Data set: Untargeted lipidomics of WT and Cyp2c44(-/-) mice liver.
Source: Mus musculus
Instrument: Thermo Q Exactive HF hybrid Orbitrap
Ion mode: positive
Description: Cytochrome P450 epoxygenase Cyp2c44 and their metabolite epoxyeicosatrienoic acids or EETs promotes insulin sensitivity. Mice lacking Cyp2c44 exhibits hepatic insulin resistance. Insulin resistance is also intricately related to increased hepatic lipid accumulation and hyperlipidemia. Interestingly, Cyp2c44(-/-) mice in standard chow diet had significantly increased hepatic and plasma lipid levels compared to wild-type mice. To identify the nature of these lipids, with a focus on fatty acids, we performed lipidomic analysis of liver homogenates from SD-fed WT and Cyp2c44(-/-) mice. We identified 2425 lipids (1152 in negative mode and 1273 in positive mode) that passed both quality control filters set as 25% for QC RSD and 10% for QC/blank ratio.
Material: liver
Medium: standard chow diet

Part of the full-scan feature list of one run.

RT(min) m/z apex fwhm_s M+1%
10.89 760.5858 9.1e6 106 -
10.89 782.5712 8.4e6 108 -
10.89 764.5242 6.0e6 81 -
10.89 784.5854 4.3e6 101 41
10.89 834.6024 3.5e6 92 -
10.89 1399.3105 1.7e6 4 106
10.89 740.5242 1.4e6 80 -
10.89 762.5941 1.2e6 106 -
10.89 1073.0207 1.1e6 5 74
10.91 904.5931 1.7e6 87 54
10.91 1092.9680 1.7e6 5 80
10.91 744.5559 1.0e6 91 49
10.94 792.5552 3.2e6 91 48
10.96 783.5745 4.1e6 106 -
10.96 611.5451 1.7e6 114 -
10.98 810.6024 5.2e6 97 -
10.98 835.6059 1.8e6 96 -
10.98 1127.0674 1.5e6 5 83
10.98 639.5764 1.0e6 112 -
11.00 1101.0514 1.0e6 5 77
11.02 766.5371 1.9e6 90 -
11.02 832.5867 1.4e6 94 -
11.04 448.3499 3.2e6 124 16
11.04 297.2425 1.2e6 122 -
11.04 374.2172 9.9e5 129 -
11.05 768.5555 3.4e6 91 46
11.05 336.2018 2.3e6 106 -
11.05 433.3309 1.3e6 116 -
11.05 684.5574 1.2e6 104 -
11.05 248.1494 1.1e6 117 -
11.07 761.5900 4.0e6 107 -
11.07 1094.9839 2.7e6 5 82
11.07 637.5607 1.4e6 104 -
11.07 809.5889 1.3e6 94 -
11.07 734.5709 1.2e6 95 43
11.08 638.5728 2.4e6 111 -
11.10 786.6023 6.7e6 103 51
11.10 811.6060 2.7e6 99 62
11.23 290.1599 2.2e6 130 -
11.32 354.2852 1.4e6 118 -
11.32 278.1599 1.2e6 104 -
11.33 364.2330 9.7e5 106 -
11.48 420.2590 1.2e6 106 -
11.50 403.4256 1.5e6 90 -
11.50 380.2280 1.4e6 106 -
11.50 320.2069 1.3e6 106 -
11.53 214.0895 3.6e6 115 -
11.66 292.1755 9.5e5 119 -
11.70 438.2920 1.8e6 82 -
11.70 322.1862 1.7e6 107 -
12.01 332.2068 1.1e6 121 -
12.03 334.1861 3.6e6 106 -
12.03 392.2278 1.8e6 115 -
12.03 348.2017 1.5e6 107 -
12.06 376.2330 1.6e6 116 22
12.08 378.2122 4.0e6 114 20
12.08 304.1755 2.0e6 129 -
12.08 306.1911 1.3e6 114 -
12.10 362.2173 3.1e6 123 -
12.10 272.1494 1.2e6 246 -
12.12 318.1912 3.3e6 127 -
12.17 902.8183 3.5e6 4 56
12.17 850.7871 2.3e6 4 55
12.17 904.8326 2.1e6 3 -
12.17 897.7312 1.5e6 3 -
12.17 895.7168 1.4e6 4 54
12.17 881.7580 1.1e6 3 -
12.17 879.7433 1.0e6 8 55
12.19 441.4527 6.2e6 5 30
12.19 226.9517 4.2e6 6 -
12.19 469.4840 3.4e6 5 29
12.19 465.4527 3.2e6 5 34
12.19 467.4684 3.1e6 5 30
12.19 513.4525 1.3e6 5 -
12.19 242.9257 1.2e6 6 -
12.19 362.9265 1.2e6 6 -
12.19 294.9392 9.5e5 6 -
12.19 430.9137 9.4e5 5 -
12.21 259.2496 7.0e6 4 14
12.21 273.2288 4.1e6 4 -
12.21 245.2339 2.3e6 4 -
12.21 279.2546 1.5e6 4 -
12.21 293.2338 1.2e6 4 -
12.22 261.2288 7.7e6 11 13
14.15 420.2589 9.8e5 100 -
14.23 378.2122 2.9e6 84 20
